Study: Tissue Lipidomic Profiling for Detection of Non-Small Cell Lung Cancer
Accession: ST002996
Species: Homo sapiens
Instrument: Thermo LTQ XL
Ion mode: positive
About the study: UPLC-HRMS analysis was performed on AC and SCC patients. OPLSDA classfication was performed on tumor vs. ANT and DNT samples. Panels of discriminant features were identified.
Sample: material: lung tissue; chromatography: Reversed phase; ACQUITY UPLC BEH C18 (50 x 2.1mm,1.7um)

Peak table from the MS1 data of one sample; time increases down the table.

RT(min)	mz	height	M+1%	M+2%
4.13	705.7223	2.6e6	47	-
4.13	679.7068	1.7e6	51	-
4.13	401.3411	1.5e6	-	-
4.13	845.5323	1.1e6	-	-
4.13	447.3974	1.0e6	-	-
4.13	677.6906	9.5e5	58	-
4.13	333.2784	9.5e5	-	-
4.13	412.4145	9.0e5	-	-
4.13	315.2679	8.3e5	-	-
4.13	589.4979	7.3e5	-	-
4.15	753.5024	4.8e6	-	-
4.15	580.4694	4.8e6	29	-
4.15	735.5641	4.0e6	52	-
4.15	505.4015	3.6e6	34	-
4.15	862.5586	3.4e6	53	-
4.15	427.3568	8.9e5	-	-
4.15	846.5596	8.8e5	-	-
4.15	149.1324	8.7e5	-	-
4.15	724.4890	8.2e5	-	-
4.15	177.1636	8.0e5	-	-
4.15	133.1011	8.0e5	-	-
4.15	359.2941	7.8e5	-	-
4.15	273.2573	7.7e5	-	-
4.15	175.1480	7.0e5	-	-
4.18	760.5827	3.7e6	61	-
4.18	850.5944	3.1e6	49	-
4.18	625.4821	1.8e6	44	-
4.18	832.5084	1.0e6	-	-
4.18	409.3461	8.3e5	-	-
4.18	163.1479	7.2e5	-	-
4.22	691.5377	4.0e6	-	-
4.22	335.2575	3.6e6	26	-
4.22	712.5264	3.2e6	44	-
4.22	624.5203	1.9e6	-	-
4.22	700.5177	1.5e6	63	-
4.22	735.4964	1.0e6	-	-
4.22	820.5470	9.7e5	-	-
4.22	547.4508	9.5e5	-	-
4.25	692.5428	2.9e6	-	-
4.25	565.4609	1.4e6	-	-
4.25	813.5828	1.0e6	-	-
4.25	992.7361	6.8e5	-	-
4.27	582.4881	3.0e6	41	-
4.27	703.5096	3.0e6	34	-
4.27	776.5412	2.9e6	45	-
4.27	487.4142	8.8e5	-	-
4.29	758.5313	7.6e6	42	-
4.29	387.2889	5.9e6	28	-
4.29	363.2888	3.4e6	-	-
4.29	883.5311	2.0e6	-	-
4.29	627.5499	1.4e6	-	-
4.29	698.6055	8.4e5	-	-
4.29	704.5654	8.2e5	-	-
4.29	657.5061	7.4e5	-	-
4.29	712.5865	6.9e5	-	-
4.31	900.5583	5.5e6	44	16
4.31	916.6405	9.7e5	55	-
4.31	746.5064	7.8e5	-	-
4.33	702.5058	7.4e6	-	-
4.33	650.5340	4.3e6	44	-
4.33	526.4828	3.2e6	37	-
4.33	663.5696	1.0e6	-	-
4.33	722.5354	9.7e5	-	-
4.33	839.6357	7.0e5	-	-
4.33	398.2323	6.9e5	-	-
4.35	512.4713	2.7e6	-	-
4.35	653.4394	2.5e6	57	-
4.35	734.5320	1.6e6	42	-
4.35	711.4919	1.4e6	-	-
4.35	694.5770	1.2e6	-	-
4.35	725.5584	1.1e6	-	-
4.35	568.5080	1.0e6	-	-
4.35	364.2923	1.0e6	-	-
4.35	657.5251	9.6e5	-	-
4.35	275.2579	8.6e5	-	-
4.35	639.4968	8.4e5	-	-
4.35	668.4641	8.0e5	-	-
4.35	543.4918	7.6e5	-	-
4.35	736.4929	7.4e5	-	-
4.37	385.2732	8.8e6	23	-
4.37	821.5308	8.0e6	37	-
4.37	103.1121	3.7e6	-	-
4.37	566.4172	2.1e6	33	-
4.37	533.4715	2.0e6	-	-
4.37	365.1050	1.7e6	-	-
4.37	643.5454	1.6e6	-	-
4.37	752.5804	1.0e6	-	-
4.37	419.3516	8.9e5	-	-
4.37	547.4709	8.7e5	-	-
4.37	795.5643	8.6e5	-	-
4.37	567.4766	8.0e5	-	-
4.37	865.6402	7.7e5	-	-
4.37	556.5093	7.7e5	-	-
4.37	973.7143	7.6e5	-	-
4.37	766.5723	7.4e5	-	-
4.37	874.5400	7.4e5	-	-
4.37	837.6210	7.3e5	-	-
4.39	778.5372	9.0e6	54	-
4.39	128.1238	1.4e6	-	-
4.39	843.5140	1.3e6	-	-
4.39	386.3505	1.2e6	-	-
4.39	512.8255	1.0e6	-	-
4.39	617.5303	7.6e5	-	-
4.43	858.4821	2.4e6	63	34
4.43	354.4090	1.2e6	-	-
4.43	884.6506	1.0e6	-	-
4.43	638.4993	9.4e5	-	-
4.43	761.5503	8.4e5	-	-
4.43	512.1870	7.7e5	-	-
4.43	688.5246	7.4e5	-	-
4.46	537.3545	9.0e6	37	7
4.46	825.6462	7.0e6	50	-
4.46	530.4402	3.4e6	-	-
4.46	544.4558	3.4e6	-	-
4.46	864.5735	3.1e6	55	-
4.46	803.5209	3.1e6	-	-
4.46	558.4714	2.6e6	-	-
4.46	367.3355	2.4e6	-	-
4.46	698.4983	2.3e6	-	-
4.46	860.5335	1.0e6	-	-
4.46	686.5547	8.5e5	-	-
4.46	764.5573	7.3e5	-	-
4.49	464.4461	1.5e6	-	-
4.49	809.5504	1.3e6	-	-
4.49	885.5461	1.3e6	-	-
4.49	936.5774	1.1e6	59	-
4.49	847.5466	1.1e6	-	-
4.49	850.5444	9.1e5	-	-
4.53	697.5242	7.9e6	50	-
4.53	874.5789	7.2e6	46	-
4.53	876.5553	4.1e6	50	-
4.53	642.5313	2.7e6	-	-
4.53	792.5480	1.6e6	-	-
4.53	482.4561	1.2e6	-	-
4.53	453.3240	1.2e6	-	-
4.53	533.4187	8.0e5	-	-
4.54	666.5285	3.6e6	-	-
4.54	528.4979	2.7e6	30	-
4.54	597.4868	2.4e6	46	-
4.54	859.5309	1.8e6	-	-
4.54	817.6408	1.4e6	38	-
4.54	168.8831	1.3e6	-	-
4.54	888.5736	1.2e6	-	-
4.54	796.6265	1.2e6	-	-
4.54	673.5006	1.0e6	-	-
4.56	422.4715	3.5e6	-	-
4.56	389.3045	3.4e6	29	-
4.56	700.4871	2.6e6	-	-
4.56	786.5263	1.8e6	49	-
4.56	710.5543	1.6e6	-	-
4.56	788.6133	8.2e5	-	-
4.56	750.5664	7.6e5	-	-
4.58	847.6228	1.3e6	-	-
4.58	214.1799	9.4e5	-	-
4.60	834.5931	3.2e6	44	-
4.60	726.5453	2.8e6	40	-
4.60	721.5004	1.2e6	-	-
4.60	592.4697	9.6e5	-	-
4.60	670.5590	9.2e5	-	-
4.60	686.1802	7.2e5	-	-
4.62	1169.7142	3.4e6	70	33
4.62	901.5432	1.4e6	68	-
4.62	423.4748	1.3e6	-	-
4.62	663.4531	9.5e5	-	-
4.64	311.2576	4.9e6	24	-
4.64	668.5436	3.1e6	45	-
4.64	846.6197	2.4e6	-	-
4.64	508.4716	2.3e6	39	-
4.64	490.4611	2.2e6	41	-
4.64	787.6013	1.5e6	-	-
4.64	799.6281	1.3e6	-	-
4.64	591.4978	1.1e6	-	-
4.64	826.5227	9.1e5	77	-
4.64	837.6192	8.4e5	-	-
4.64	828.5713	8.1e5	-	-
4.64	175.6378	7.2e5	-	-
4.66	723.5403	7.6e6	46	14
4.66	175.3869	1.8e6	-	-
4.66	589.4819	8.9e5	-	-
4.69	701.6226	5.4e6	-	-
4.69	617.5124	3.1e6	32	-
4.69	620.5002	2.0e6	46	-
4.69	763.5342	1.6e6	-	-
4.69	631.4913	1.4e6	-	-
4.69	776.5198	1.3e6	-	-
4.69	738.5408	1.2e6	-	-
4.69	819.5129	1.1e6	-	-
4.69	628.5862	1.1e6	46	-
4.69	663.5689	1.1e6	-	-
4.69	852.5487	9.9e5	-	-
4.69	702.0532	8.6e5	-	-
4.69	279.2315	7.4e5	-	-
4.69	793.4983	7.0e5	-	-
4.69	613.4808	6.8e5	-	-
4.73	789.5466	7.7e6	-	-
4.73	573.4866	4.1e6	42	-
4.73	609.4871	3.4e6	45	-
4.73	633.5077	2.6e6	-	-
4.73	832.5323	2.0e6	-	-
4.73	762.5289	1.9e6	-	-
